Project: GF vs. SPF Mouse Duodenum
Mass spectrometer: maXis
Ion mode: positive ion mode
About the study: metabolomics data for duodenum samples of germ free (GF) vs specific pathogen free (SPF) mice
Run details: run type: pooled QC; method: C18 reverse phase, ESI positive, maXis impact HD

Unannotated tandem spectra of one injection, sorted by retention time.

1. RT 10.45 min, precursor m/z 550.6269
123.087[11.1%]
133.974[9.7%]
137.059[8.1%]
144.937[8.6%]
151.043[9.9%]
161.059[8.4%]
162.120[10.0%]
175.022[10.2%]
177.011[8.2%]
183.103[12.5%]
203.118[10.9%]
206.889[8.8%]
236.974[9.1%]
238.116[11.5%]
241.175[8.6%]
245.084[11.3%]
247.133[12.4%]
260.945[8.6%]
303.819[10.0%]
320.866[8.8%]
395.235[9.3%]
396.247[8.6%]
407.202[8.4%]
475.061[8.1%]
505.378[10.6%]
514.364[9.3%]
525.510[11.8%]
550.624[100.0%]

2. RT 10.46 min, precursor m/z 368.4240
63.946[5.1%]
107.085[5.1%]
109.101[3.9%]
123.065[5.4%]
123.114[5.0%]
144.062[5.8%]
162.994[2.8%]
176.039[3.1%]
179.846[3.1%]
184.888[5.6%]
192.997[4.2%]
194.938[4.4%]
198.913[2.7%]
219.207[3.8%]
221.754[3.8%]
225.270[3.7%]
229.126[5.1%]
256.262[4.6%]
258.121[4.1%]
268.334[3.5%]
268.869[3.2%]
284.282[3.8%]
318.159[3.7%]
324.326[21.5%]
325.327[3.7%]
339.258[3.7%]
366.406[4.2%]
368.424[100.0%]

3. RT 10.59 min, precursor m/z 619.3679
134.018[13.6%]
156.108[10.1%]
210.047[13.6%]
216.924[14.4%]
255.138[14.4%]
271.110[10.9%]
279.983[14.9%]
282.828[11.2%]
284.822[11.4%]
312.333[10.3%]
317.182[13.6%]
337.084[9.4%]
349.265[10.5%]
352.800[12.0%]
371.237[10.1%]
393.306[9.4%]
395.272[9.8%]
487.163[13.1%]
503.451[11.8%]
555.381[9.8%]
573.530[12.0%]
615.584[11.8%]
616.577[19.0%]
617.329[13.6%]
617.428[11.2%]
617.468[9.6%]
617.630[12.0%]
619.370[100.0%]

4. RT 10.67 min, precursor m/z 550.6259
61.936[11.4%]
80.951[11.4%]
107.972[16.6%]
117.084[12.6%]
133.087[13.7%]
134.027[11.1%]
149.133[12.3%]
162.997[11.1%]
190.907[23.7%]
225.930[12.8%]
237.170[13.3%]
257.106[12.3%]
270.122[15.2%]
270.854[11.4%]
271.270[13.5%]
323.135[14.9%]
341.135[12.3%]
360.943[14.9%]
372.174[11.8%]
385.038[11.8%]
385.167[12.6%]
403.314[12.6%]
510.988[12.1%]
533.235[12.1%]
547.215[13.0%]
548.279[14.5%]
548.611[13.5%]
550.627[100.0%]

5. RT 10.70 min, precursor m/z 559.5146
82.942[10.1%]
109.968[10.9%]
111.122[11.4%]
117.093[12.9%]
139.044[10.1%]
158.964[10.9%]
184.069[11.4%]
184.890[9.4%]
185.146[9.2%]
233.124[9.4%]
242.291[9.2%]
258.996[10.1%]
283.268[10.3%]
316.979[13.4%]
336.980[12.0%]
371.158[10.5%]
389.195[10.9%]
427.523[12.7%]
430.310[10.9%]
434.465[10.1%]
469.316[10.9%]
504.382[9.6%]
515.239[20.1%]
516.151[10.9%]
548.867[10.3%]
556.550[9.6%]
557.442[19.7%]
559.515[100.0%]

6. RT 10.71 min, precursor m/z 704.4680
100.085[13.0%]
115.077[14.6%]
134.970[12.8%]
157.124[48.6%]
177.119[13.8%]
206.152[19.0%]
215.166[14.2%]
219.060[13.0%]
228.131[13.0%]
264.192[17.0%]
272.180[12.6%]
273.191[12.4%]
301.198[13.2%]
307.192[12.6%]
316.864[15.4%]
351.261[15.4%]
361.782[13.4%]
394.362[13.0%]
415.310[14.2%]
423.771[14.8%]
429.287[12.8%]
465.225[14.6%]
467.238[14.2%]
625.373[15.4%]
661.135[13.2%]
663.440[18.4%]
701.986[20.6%]
704.464[100.0%]

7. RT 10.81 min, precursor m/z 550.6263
133.042[9.2%]
133.090[10.6%]
158.967[15.7%]
163.002[13.3%]
189.087[10.0%]
191.033[13.3%]
200.120[8.8%]
206.895[10.4%]
212.844[13.3%]
243.959[11.5%]
257.250[10.0%]
301.136[9.8%]
309.286[11.0%]
312.040[10.8%]
327.200[10.8%]
344.934[9.6%]
353.175[11.2%]
379.213[10.4%]
401.300[9.2%]
409.984[9.0%]
432.689[11.4%]
453.370[9.2%]
489.427[10.4%]
489.810[9.8%]
495.444[9.4%]
547.811[9.6%]
548.429[14.3%]
550.628[100.0%]

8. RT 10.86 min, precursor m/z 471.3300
90.977[8.9%]
125.942[8.7%]
157.098[9.6%]
172.118[9.6%]
174.016[10.0%]
184.886[10.7%]
191.107[8.9%]
229.747[13.1%]
248.099[8.9%]
261.080[8.0%]
288.150[8.5%]
295.895[7.4%]
305.071[7.6%]
305.165[8.5%]
309.178[8.7%]
329.174[10.0%]
341.051[10.3%]
346.243[9.3%]
352.209[12.2%]
369.029[9.3%]
387.183[11.3%]
394.978[8.3%]
415.254[9.1%]
430.340[8.0%]
468.538[7.6%]
469.330[13.4%]
469.377[7.6%]
471.332[100.0%]

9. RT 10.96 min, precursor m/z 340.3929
215.150[6.5%]
239.238[5.8%]
248.723[9.1%]
254.147[9.1%]
269.156[5.4%]
283.974[6.9%]
296.237[9.9%]
296.261[5.6%]
297.309[7.8%]
338.135[5.4%]
340.394[100.0%]

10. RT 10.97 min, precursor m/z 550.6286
59.991[9.9%]
107.968[9.6%]
175.957[11.0%]
181.969[13.9%]
213.033[9.4%]
216.914[8.5%]
223.992[10.3%]
254.214[9.4%]
268.862[8.3%]
282.820[9.2%]
293.207[9.2%]
297.275[11.1%]
308.294[8.2%]
313.190[11.1%]
326.334[9.0%]
327.337[13.7%]
335.159[10.4%]
351.180[11.0%]
371.216[9.2%]
417.448[8.9%]
446.367[8.7%]
513.391[10.8%]
547.339[8.5%]
547.414[9.9%]
547.451[13.0%]
548.356[11.5%]
548.398[8.3%]
550.627[100.0%]

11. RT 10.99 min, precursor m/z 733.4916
157.120[55.0%]
175.133[24.6%]
176.060[21.5%]
184.072[23.1%]
206.139[46.9%]
211.848[22.7%]
228.988[25.8%]
235.156[26.1%]
248.908[20.4%]
273.203[25.0%]
273.241[19.2%]
342.782[23.1%]
361.865[22.3%]
381.213[24.2%]
396.983[25.0%]
404.800[25.0%]
428.095[22.7%]
444.018[24.6%]
446.980[22.7%]
469.299[26.9%]
471.235[23.5%]
531.322[19.6%]
562.560[19.6%]
589.341[20.0%]
669.308[22.7%]
730.995[23.8%]
731.592[26.5%]
733.490[100.0%]

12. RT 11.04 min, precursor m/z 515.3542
90.977[12.4%]
123.114[11.5%]
133.097[13.5%]
169.083[12.4%]
173.129[16.3%]
181.951[14.0%]
190.904[11.7%]
205.063[11.7%]
211.032[10.8%]
247.036[13.1%]
256.906[11.7%]
257.285[11.0%]
277.059[13.1%]
284.269[11.0%]
289.787[14.2%]
291.232[15.1%]
326.952[13.1%]
349.275[11.2%]
401.141[12.2%]
408.790[13.3%]
426.817[11.5%]
469.318[26.6%]
470.314[13.1%]
481.291[10.8%]
504.440[14.9%]
512.512[12.6%]
513.404[18.3%]
515.353[100.0%]
